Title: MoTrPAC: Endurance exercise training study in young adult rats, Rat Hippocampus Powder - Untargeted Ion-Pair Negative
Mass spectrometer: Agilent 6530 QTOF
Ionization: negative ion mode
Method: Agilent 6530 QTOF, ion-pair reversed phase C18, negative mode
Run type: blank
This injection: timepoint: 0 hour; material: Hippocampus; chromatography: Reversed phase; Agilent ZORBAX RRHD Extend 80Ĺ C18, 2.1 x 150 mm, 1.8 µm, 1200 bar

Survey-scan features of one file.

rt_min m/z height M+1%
5.66 729.896 6.8e2 -
5.68 608.909 7.4e2 -
5.68 702.850 7.0e2 -
5.71 647.899 6.6e2 -
5.71 727.905 6.3e2 -
5.73 746.895 8.0e2 -
5.73 803.818 6.7e2 -
5.76 422.933 8.6e2 -
5.78 629.922 6.7e2 -
5.79 251.975 7.6e2 -
5.81 347.946 7.0e2 -
5.83 511.949 6.3e2 -
5.84 365.920 1.1e3 -
5.84 494.934 7.0e2 -
5.88 136.892 8.3e2 -
5.88 982.994 7.0e2 -
5.89 236.971 1.6e3 -
5.89 142.991 1.2e3 -
5.91 249.978 6.8e2 -
5.94 1023.978 1.0e3 -
5.96 966.000 1.9e3 -
5.99 940.001 1.8e3 -
5.99 137.898 1.5e3 -
5.99 332.281 1.5e3 -
5.99 121.928 1.5e3 -
6.01 161.942 1.3e3 -
6.01 128.950 8.1e2 -
6.01 345.276 7.8e2 -
6.01 362.292 7.1e2 -
6.01 343.995 6.9e2 -
6.03 114.935 1.5e3 -
6.03 133.924 7.8e2 -
6.03 230.868 7.7e2 -
6.03 476.957 6.2e2 -
6.03 120.931 6.1e2 -
6.04 158.891 8.6e2 -
6.06 538.907 7.5e2 -
6.08 94.925 7.1e2 -
6.11 606.969 8.4e2 -
6.13 566.969 7.9e2 -
6.13 534.926 6.8e2 -
6.18 340.994 1.7e3 -
6.18 618.926 1.0e3 -
6.18 558.950 9.0e2 -
6.18 456.995 7.9e2 -
6.18 736.893 7.1e2 -
6.18 716.921 6.6e2 -
6.18 588.974 6.2e2 -
6.19 482.983 1.3e3 -
6.19 510.939 8.1e2 -
6.19 161.889 7.5e2 -
6.19 500.953 7.3e2 -
6.19 804.950 6.2e2 -
6.21 574.960 1.1e3 -
6.21 566.905 9.0e2 -
6.21 646.957 7.9e2 -
6.21 634.907 7.6e2 -
6.21 382.985 6.7e2 -
6.23 511.018 1.9e3 -
6.23 664.962 1.6e3 -
6.23 216.854 1.3e3 -
6.23 576.929 1.1e3 -
6.23 490.985 1.0e3 -
6.23 334.976 9.9e2 -
6.23 638.962 7.5e2 -
6.23 564.975 6.9e2 -
6.23 764.940 6.5e2 -
6.23 316.976 6.4e2 -
6.24 682.944 1.3e3 -
6.24 686.973 1.1e3 -
6.24 642.933 9.0e2 -
6.24 622.914 9.0e2 -
6.24 588.009 8.9e2 -
6.26 706.949 1.3e3 -
6.26 434.949 1.2e3 -
6.26 582.962 1.2e3 -
6.26 722.939 1.0e3 -
6.26 734.897 1.0e3 -
6.26 606.976 9.9e2 -
6.26 398.980 9.8e2 -
6.26 746.961 8.4e2 -
6.26 542.944 8.3e2 -
6.26 560.945 7.1e2 -
6.26 674.946 6.8e2 -
6.28 518.949 1.5e3 -
6.28 588.979 1.3e3 -
6.28 722.951 1.2e3 -
6.28 558.944 9.6e2 -
6.28 698.935 9.0e2 -
6.28 788.951 8.1e2 -
6.28 442.970 7.7e2 -
6.28 532.974 7.2e2 -
6.28 824.913 6.7e2 -
6.28 702.906 6.3e2 -
6.29 700.925 1.4e3 -
6.29 704.977 1.2e3 -
6.29 576.936 1.1e3 -
6.29 551.030 9.3e2 -
6.29 728.959 7.1e2 -
6.31 477.141 9.2e2 -
6.33 405.002 7.2e2 -
6.34 565.026 2.0e3 -
6.34 535.989 1.9e3 -
6.34 653.045 1.5e3 -
6.34 207.976 1.3e3 -
6.34 502.973 1.2e3 -
6.34 508.989 1.2e3 -
6.34 258.992 9.3e2 -
6.34 464.018 8.2e2 -
6.36 404.084 1.9e3 -
6.36 486.088 1.9e3 -
6.36 453.068 1.8e3 -
6.36 437.106 1.7e3 -
6.36 555.079 1.7e3 -
6.36 460.008 1.6e3 -
6.36 487.008 1.6e3 -
6.36 1013.037 1.6e3 -
6.36 378.002 1.5e3 -
6.36 598.047 1.5e3 -
6.36 686.062 1.3e3 -
6.36 608.048 1.3e3 -
6.36 428.980 1.2e3 -
6.36 344.981 1.2e3 -
6.36 461.999 1.1e3 -
6.36 250.024 1.1e3 -
6.36 702.021 1.0e3 -
6.36 356.020 1.0e3 -
6.36 647.028 9.6e2 -
6.36 555.989 8.9e2 -
6.36 474.053 7.2e2 -
6.36 611.055 7.0e2 -
6.36 533.003 7.0e2 -
6.38 519.109 2.0e3 -
6.38 670.103 1.8e3 -
6.38 407.035 1.8e3 -
6.38 595.094 1.8e3 -
6.38 365.047 1.7e3 -
6.38 440.056 1.5e3 -
6.38 495.055 1.3e3 -
6.38 502.050 1.2e3 -
6.38 149.994 1.2e3 -
6.38 516.039 1.2e3 -
6.38 575.031 1.2e3 -
6.38 438.023 1.1e3 -
6.38 577.048 1.1e3 -
6.38 514.003 1.0e3 -
6.38 590.993 1.0e3 -
6.38 602.033 9.5e2 -
6.38 601.958 8.5e2 -
6.38 568.090 8.1e2 -
6.38 728.054 7.3e2 -
6.38 552.994 6.8e2 -
6.38 573.014 6.7e2 -
6.38 444.948 6.6e2 -
6.38 547.939 6.6e2 -
6.39 529.053 1.7e3 -
6.39 174.038 1.6e3 -
6.39 562.071 1.4e3 -
6.39 489.955 1.3e3 -
6.39 455.980 1.3e3 -
6.39 662.011 1.2e3 -
6.39 637.082 1.2e3 -
6.39 653.958 1.1e3 -
6.39 535.073 1.1e3 -
6.39 584.975 1.1e3 -
6.39 739.963 7.7e2 -
6.39 533.978 7.5e2 -
6.39 672.995 7.5e2 -
6.39 664.005 7.1e2 -
6.41 614.008 1.5e3 -
6.41 420.048 1.4e3 -
6.41 450.000 1.2e3 -
6.41 483.018 1.2e3 -
6.41 174.957 1.1e3 -
6.41 549.971 1.1e3 -
6.41 529.969 1.0e3 -
6.41 371.981 1.0e3 -
6.41 575.971 9.6e2 -
6.41 498.006 9.4e2 -
6.41 704.013 8.6e2 -
6.41 689.013 8.5e2 -
6.41 531.028 7.3e2 -
6.41 813.005 6.5e2 -
6.43 577.975 8.2e2 -
6.43 744.010 7.8e2 -
6.43 764.922 6.8e2 -
6.43 759.916 6.1e2 -
6.44 571.957 1.2e3 -
6.44 746.964 1.1e3 -
6.44 697.984 1.0e3 -
6.44 506.999 8.2e2 -
6.44 114.934 6.8e2 -
6.46 573.987 1.6e3 -
6.46 374.015 1.2e3 -
6.46 544.037 1.1e3 -
6.46 495.971 8.9e2 -
6.46 626.966 7.2e2 -
6.46 547.982 6.6e2 -
6.48 655.991 1.3e3 -
6.48 580.012 1.1e3 -
6.48 698.942 1.1e3 64
6.48 686.981 1.0e3 -
6.48 634.927 1.0e3 -
6.48 626.042 7.7e2 -
6.48 519.986 7.2e2 -
6.49 429.015 1.8e3 -
6.49 482.983 1.6e3 -
6.49 722.953 1.4e3 -
6.49 624.944 1.2e3 -
6.49 588.974 1.1e3 -
6.49 644.919 8.4e2 -
6.49 490.985 8.1e2 -
6.49 310.203 7.9e2 -
6.49 539.001 7.9e2 -
6.49 535.007 7.4e2 -
6.49 634.978 7.0e2 -
6.51 334.978 1.3e3 -
6.51 520.957 9.7e2 -
6.51 788.953 9.3e2 -
6.51 762.960 8.2e2 -
6.53 434.949 1.3e3 -
6.53 425.032 7.2e2 -
6.53 840.928 6.6e2 -
6.53 792.986 6.2e2 -
6.54 118.926 1.2e3 -
6.54 551.033 9.8e2 -
6.54 526.960 9.1e2 -
6.54 638.972 8.2e2 -
6.54 629.998 7.7e2 -
6.54 200.955 7.2e2 -
6.54 608.956 7.2e2 -
6.54 748.945 7.1e2 -
6.54 800.923 6.9e2 -
6.54 956.971 6.4e2 -
6.56 764.941 1.1e3 -
6.56 445.011 1.1e3 -
6.56 752.980 9.8e2 -
6.56 660.914 7.7e2 -
6.56 620.928 6.8e2 -
6.58 651.064 1.6e3 -
6.58 549.007 1.4e3 -
6.58 531.093 1.3e3 -
6.58 265.043 1.1e3 -
6.58 588.963 8.2e2 -
6.58 738.874 7.9e2 -
6.58 557.964 6.5e2 -
6.59 533.033 1.9e3 -
6.59 451.086 1.8e3 -
6.59 631.007 1.5e3 -
6.59 287.081 1.3e3 -
6.59 527.016 1.0e3 -
6.59 621.030 9.6e2 -
6.59 282.957 8.2e2 -
6.59 391.064 7.4e2 -
6.59 780.936 7.2e2 -
6.59 708.965 7.2e2 -
6.59 538.018 6.6e2 -
6.61 627.040 2.0e3 -
6.61 493.107 1.6e3 -
6.61 363.066 1.4e3 -
6.61 485.019 1.3e3 -
6.61 451.030 1.2e3 -
6.61 733.063 8.1e2 -
6.61 521.053 7.6e2 -
6.61 615.086 6.5e2 -
6.63 487.058 1.9e3 -
6.63 205.076 1.3e3 -
6.63 1038.932 1.2e3 -
6.63 563.043 1.0e3 -
6.63 736.879 8.2e2 -
6.63 745.021 7.8e2 -
6.63 638.883 7.7e2 -
6.63 551.025 7.6e2 -
6.63 864.937 6.3e2 -
6.64 474.968 1.5e3 -
6.64 533.086 1.3e3 -
6.64 645.042 1.2e3 -
6.64 458.971 1.1e3 -
6.66 740.934 9.9e2 -
6.66 760.890 7.2e2 -
6.68 618.919 1.6e3 -
6.68 347.011 1.3e3 -
6.68 784.909 1.1e3 -
6.68 1052.947 1.1e3 -
6.68 500.103 8.3e2 -
6.69 640.948 1.6e3 -
6.69 698.952 1.4e3 -
6.69 592.939 1.1e3 -
6.69 620.910 9.0e2 -
6.69 656.974 8.0e2 -
6.69 684.911 7.9e2 -
6.71 518.951 2.0e3 -
6.71 524.972 1.8e3 -
6.71 646.962 1.6e3 -
6.71 616.954 1.6e3 -
6.71 490.987 1.4e3 -
6.71 634.915 1.1e3 -
6.71 614.975 8.6e2 -
6.71 866.911 6.9e2 -
6.73 700.927 1.9e3 -
6.73 682.950 1.6e3 -
6.73 534.914 1.3e3 -
6.73 499.988 1.2e3 -
6.73 648.967 8.7e2 -
6.73 957.968 6.8e2 -
6.74 742.912 1.2e3 -
6.74 638.955 1.1e3 -
6.74 730.952 9.6e2 -
6.74 612.907 8.5e2 -
6.74 818.881 8.3e2 -
6.76 456.997 1.7e3 -
6.76 686.974 1.4e3 -
6.76 374.992 1.4e3 -
6.76 494.931 1.1e3 -
6.76 782.931 1.1e3 -
6.76 694.894 1.0e3 -
6.76 382.984 1.0e3 -
6.76 599.961 9.4e2 -
6.76 870.954 8.6e2 -
6.76 594.939 8.5e2 -
6.76 708.921 7.7e2 -
6.76 834.986 7.7e2 -
6.76 553.002 7.6e2 -
6.76 732.951 6.7e2 -
6.76 452.907 6.3e2 -
6.76 650.900 6.2e2 -
6.77 482.981 1.9e3 -
6.77 640.940 1.8e3 -
6.77 658.939 1.5e3 -
6.77 536.908 1.2e3 -
6.77 316.978 1.1e3 -
6.77 608.959 1.1e3 -
6.77 484.980 8.4e2 -
6.77 712.857 7.4e2 -
6.77 780.950 6.6e2 -
6.79 299.006 1.9e3 -
6.79 566.973 1.5e3 -
6.79 532.974 1.2e3 -
6.79 623.976 1.1e3 -
6.79 774.928 7.6e2 -
6.79 748.945 7.4e2 -
6.79 514.957 6.2e2 -
6.81 806.938 1.5e3 -
6.81 588.007 1.4e3 -
6.81 442.969 1.2e3 -
6.81 116.973 1.1e3 -
6.81 176.989 1.1e3 -
6.81 1062.018 1.1e3 -
6.81 692.915 1.0e3 -
6.81 477.140 8.7e2 -
6.81 650.941 6.9e2 -
6.82 416.980 1.8e3 -
6.82 624.945 1.5e3 -
6.82 464.988 1.5e3 -
6.82 258.991 1.0e3 -
6.82 636.898 9.5e2 -
6.82 592.945 9.2e2 -
6.82 638.893 8.8e2 -
6.82 635.005 8.6e2 -
6.82 456.938 7.0e2 -
6.82 810.969 6.8e2 -
6.82 710.882 6.8e2 -
6.84 788.952 1.1e3 -
6.84 720.892 8.0e2 -
6.84 744.896 7.4e2 -
6.84 720.969 6.3e2 -
6.86 728.969 1.3e3 -
6.86 706.945 1.3e3 -
6.86 618.925 1.3e3 -
6.86 626.932 1.2e3 -
6.86 564.959 1.1e3 -
6.86 660.919 1.0e3 -
6.86 690.959 9.7e2 -
6.86 702.910 8.6e2 -
6.87 716.926 1.4e3 -
6.87 558.948 1.3e3 -
6.87 602.950 9.3e2 -
6.87 458.965 8.2e2 -
6.87 134.896 7.2e2 -
6.87 822.928 7.1e2 -
6.87 666.941 6.7e2 -
6.89 682.942 1.3e3 -
6.89 656.958 1.1e3 -
6.89 520.963 9.5e2 -
6.89 496.999 9.3e2 -
6.89 502.938 8.9e2 -
6.89 711.997 7.2e2 -
6.91 605.975 1.0e3 -
6.91 798.935 1.0e3 -
6.91 840.924 8.4e2 -
6.91 591.953 6.3e2 -
6.92 472.001 8.8e2 -
6.92 486.973 8.8e2 -
6.92 119.947 8.5e2 -
6.94 538.996 8.2e2 -
6.94 578.932 8.0e2 -
6.94 500.956 7.5e2 -
6.94 614.981 7.3e2 -
6.96 634.929 9.7e2 -
6.96 592.942 9.1e2 -
